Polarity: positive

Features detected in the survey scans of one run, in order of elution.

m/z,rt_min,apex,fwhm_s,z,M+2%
154.992,2.77,3.6e1,9,-,-
186.961,2.78,7.6e1,12,-,-
174.971,2.82,8.2e1,4,-,-
283.085,2.82,8.0e1,2,-,-
574.109,2.82,6.9e1,2,-,-
314.012,2.82,5.9e1,5,-,-
234.990,2.83,4.3e1,4,-,-
225.080,2.83,3.6e1,3,-,-
355.115,2.87,7.3e1,3,-,-
159.967,2.88,3.1e1,3,-,-
319.127,2.88,3.7e1,3,-,-
102.015,2.94,4.3e1,49,-,-
111.981,2.96,4.6e1,6,-,-
285.996,2.99,5.3e1,3,-,-
239.152,3.03,3.5e1,3,-,-
130.010,3.05,4.8e1,35,-,-
112.968,3.05,3.8e1,8,-,-
186.959,3.07,8.5e1,24,-,-
532.165,3.11,3.7e1,3,-,-
115.967,3.14,3.3e1,30,-,-
334.042,3.14,3.2e1,3,-,-
111.980,3.14,3.2e1,5,-,-
111.986,3.16,3.3e1,12,-,-
154.993,3.17,4.1e1,18,-,-
155.036,3.20,5.4e1,2,-,-
137.025,3.20,3.0e1,2,-,-
191.036,3.22,9.9e1,3,-,-
163.077,3.27,9.2e1,3,1,-
396.056,3.27,8.1e1,2,1,-
367.099,3.27,4.2e1,2,-,-
365.128,3.27,3.9e1,3,-,-
277.169,3.33,7.8e1,3,-,-
234.101,3.34,3.0e1,5,-,-
254.108,3.35,7.8e1,2,-,-
306.028,3.35,4.5e1,2,-,-
259.123,3.35,4.5e1,4,-,-
871.109,3.36,6.2e1,3,-,-
494.123,3.36,5.0e1,3,-,-
401.105,3.36,4.2e1,3,-,-
393.072,3.37,8.2e1,3,1,-
